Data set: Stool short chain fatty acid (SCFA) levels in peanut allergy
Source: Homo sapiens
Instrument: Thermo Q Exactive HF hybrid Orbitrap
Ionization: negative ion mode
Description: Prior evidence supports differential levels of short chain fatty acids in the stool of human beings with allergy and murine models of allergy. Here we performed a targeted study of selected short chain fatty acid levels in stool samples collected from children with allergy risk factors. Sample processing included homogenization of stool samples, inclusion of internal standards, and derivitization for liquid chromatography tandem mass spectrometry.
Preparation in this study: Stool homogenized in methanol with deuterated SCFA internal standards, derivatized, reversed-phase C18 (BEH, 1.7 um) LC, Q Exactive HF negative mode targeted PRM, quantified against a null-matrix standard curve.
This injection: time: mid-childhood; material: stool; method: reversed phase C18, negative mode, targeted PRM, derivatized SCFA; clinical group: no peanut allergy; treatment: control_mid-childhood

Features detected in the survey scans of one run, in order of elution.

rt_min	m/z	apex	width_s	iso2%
6.72	193.932	5.6e3	8	-
6.72	165.930	5.6e3	18	-
6.72	413.017	5.5e3	2	-
6.72	384.863	5.3e3	8	-
6.72	165.894	5.3e3	9	-
6.72	215.010	2.7e4	4	-
6.72	238.047	1.5e4	3	-
6.72	169.050	5.6e3	8	-
6.72	160.841	5.3e3	9	-
6.73	180.929	1.3e4	16	-
6.73	377.195	1.0e4	2	-
6.73	440.191	8.8e3	2	-
6.73	295.882	6.2e3	6	-
6.73	234.934	6.1e3	20	-
6.73	411.855	5.9e3	10	-
6.73	207.877	5.9e3	11	-
6.73	193.050	5.9e3	12	-
6.73	377.166	5.8e3	2	-
6.73	151.039	7.1e3	12	-
6.74	302.090	1.2e4	2	-
6.75	199.899	1.0e4	8	-
6.75	364.200	1.4e4	2	-
6.75	355.127	9.9e3	3	-
6.76	209.079	3.1e4	18	-
6.76	292.131	2.8e4	3	-
6.76	324.084	8.5e3	3	-
6.76	242.876	7.6e3	23	-
6.76	354.896	5.2e3	4	-
6.76	154.014	1.3e4	4	-
6.76	292.058	8.3e3	3	-
6.76	274.961	5.3e3	8	-
6.76	261.851	1.1e4	13	-
6.76	271.050	7.9e3	4	-
6.76	324.859	6.6e3	9	-
6.76	396.882	6.5e3	8	-
6.76	280.008	6.5e3	19	-
6.76	443.832	5.6e3	11	-
6.76	323.939	5.3e3	6	-
6.77	318.106	1.1e4	5	-
6.77	345.125	2.2e4	5	-
6.77	379.072	6.9e3	2	-
6.78	319.105	2.6e4	3	-
6.78	235.861	1.3e4	12	-
6.78	216.966	5.9e3	28	-
6.78	185.006	5.8e3	14	-
6.78	243.124	5.8e3	8	-
6.78	335.100	1.5e4	3	-
6.78	183.913	5.5e3	2	-
6.78	268.869	5.3e3	3	-
6.79	350.117	8.2e3	5	-
6.79	224.913	5.7e3	4	-
6.79	423.844	5.3e3	3	-
6.79	333.084	8.1e3	3	-
6.79	428.107	6.5e3	2	-
6.79	191.107	5.5e3	3	-
6.79	295.882	5.3e3	2	-
6.79	235.962	5.0e3	3	-
6.80	433.098	2.2e4	3	-
6.80	307.142	1.7e4	3	-
6.80	330.900	1.4e4	65	-
6.80	487.170	1.3e4	2	-
6.80	360.140	2.0e4	3	-
6.80	182.921	1.1e4	8	-
6.80	370.137	7.2e3	3	-
6.81	236.087	2.3e4	3	-
6.81	299.083	8.6e3	3	-
6.81	189.921	7.0e3	11	-
6.81	259.919	5.3e3	2	-
6.81	180.041	5.2e3	2	-
6.82	357.121	1.8e4	3	-
6.82	187.941	1.1e4	61	-
6.82	165.030	9.2e3	4	-
6.82	207.984	6.1e3	5	-
6.82	249.030	5.4e3	3	-
6.82	235.992	7.8e3	5	-
6.82	401.147	6.1e3	2	-
6.83	212.020	2.8e4	48	-
6.83	366.888	6.2e3	7	-
6.84	279.110	3.6e4	4	-
6.84	279.074	8.5e3	2	-
6.84	172.929	6.9e3	7	-
6.84	355.856	5.7e3	8	-
6.84	296.883	5.4e3	5	-
6.84	334.141	1.7e4	4	-
6.84	233.068	1.4e4	2	-
6.84	356.137	7.0e3	2	-
6.85	215.009	3.0e4	2	-
6.85	313.990	1.9e4	8	-
6.85	163.897	1.4e4	20	-
6.85	280.094	1.0e4	3	-
6.85	199.899	8.5e3	3	-
6.85	227.092	8.1e3	7	-
6.85	314.874	8.0e3	38	-
6.85	283.947	7.2e3	32	-
6.85	171.940	5.6e3	4	-
6.85	173.118	5.4e3	3	-
6.85	308.917	1.9e4	130	-
6.85	275.906	1.0e4	2	-
6.85	343.894	6.6e3	62	-
6.85	284.932	6.2e3	11	-
6.85	185.916	6.1e3	27	-
6.86	204.966	1.4e4	64	-
6.86	312.996	9.0e3	2	-
6.87	240.929	3.6e4	169	-
6.87	174.887	9.1e3	18	-
6.87	337.970	2.6e4	6	-
6.87	174.915	2.1e4	3	-
6.87	279.955	1.5e4	12	-
6.87	339.966	1.5e4	2	-
6.87	189.053	7.9e3	2	-
6.89	328.101	3.3e4	5	-
6.89	324.084	2.4e4	4	-
6.89	320.024	1.5e4	2	-
6.89	180.912	1.4e4	3	-
6.90	289.121	3.3e4	5	-
6.90	174.914	3.0e4	4	-
6.90	383.017	2.9e4	3	-
6.90	258.104	2.8e4	4	-
6.90	244.985	2.8e4	39	-
6.90	288.953	2.6e4	5	-
6.90	297.137	2.5e4	4	-
6.90	354.033	2.3e4	5	-
6.90	401.926	1.9e4	6	-
6.90	356.032	1.9e4	2	-
6.91	174.996	3.1e4	8	-
6.91	232.932	2.5e4	5	-
6.91	359.035	2.5e4	4	-
6.91	331.040	2.4e4	4	-
6.91	191.931	1.8e4	4	-
6.91	415.986	1.6e4	6	-
6.91	277.097	2.8e4	5	-
6.91	349.079	2.4e4	5	-
6.91	252.075	2.2e4	5	-
6.91	246.886	1.9e4	3	-
6.91	250.965	1.9e4	6	-
6.91	317.152	1.9e4	4	-
6.92	296.089	2.8e4	4	-
6.92	169.091	2.6e4	4	-
6.92	487.985	2.3e4	5	-
6.92	379.922	2.2e4	11	-
6.92	424.019	2.4e4	5	-
6.92	244.948	2.1e4	107	-
6.92	197.109	2.0e4	5	-
6.92	259.910	1.9e4	30	-
6.92	174.887	1.2e4	3	-
6.93	286.970	1.9e4	2	-
6.93	442.895	1.8e4	79	-
6.93	181.016	1.6e4	6	-
6.93	208.934	3.3e4	71	-
6.93	375.878	2.4e4	67	-
6.94	232.935	3.1e4	57	-
6.94	211.092	2.8e4	5	-
6.94	204.957	2.7e4	8	-
6.94	388.875	1.5e4	2	-
6.94	314.924	1.3e4	6	-
6.94	325.863	1.1e4	2	-
6.94	276.060	2.8e4	4	-
6.94	292.987	1.6e4	66	-
6.94	163.941	1.5e4	2	-
6.94	214.053	2.3e4	2	-
6.94	150.982	1.6e4	51	-
6.94	321.904	1.3e4	2	-
6.94	333.896	8.9e3	2	-
6.95	322.066	3.3e4	3	-
6.95	458.162	3.2e4	2	-
6.95	374.907	2.8e4	67	-
6.95	215.010	2.0e4	2	-
6.95	226.927	1.5e4	22	-
6.95	250.145	9.7e3	7	-
6.95	191.931	1.1e4	18	-
6.96	312.936	9.7e3	10	-
6.96	430.862	8.1e3	58	-
6.96	171.019	7.4e3	4	-
6.96	172.929	7.2e3	9	-
6.96	420.983	2.5e4	4	-
6.96	352.996	2.0e4	3	-
6.96	354.958	8.5e3	47	-
6.96	218.320	8.2e3	1	-
6.96	342.967	8.0e3	1	-
6.96	189.016	5.0e3	2	-
6.97	178.815	2.5e4	10	-
6.97	174.915	2.1e4	2	-
6.97	248.919	1.8e4	57	-
6.97	289.997	6.6e3	2	-
6.97	159.893	8.5e3	32	-
6.97	278.971	8.4e3	22	-
6.97	327.897	7.7e3	42	-
6.97	276.980	6.5e3	5	-
6.97	301.031	6.2e3	2	-
6.97	169.050	6.1e3	3	-
6.97	420.860	5.9e3	4	-
6.98	304.964	3.5e4	3	-
6.98	306.961	2.4e4	3	-
6.98	273.919	1.2e4	3	-
6.98	173.081	1.1e4	65	-
6.98	210.983	1.0e4	27	-
6.98	495.847	9.8e3	30	-
6.98	405.877	9.6e3	5	-
6.98	190.888	9.3e3	6	-
6.98	174.997	2.2e4	3	-
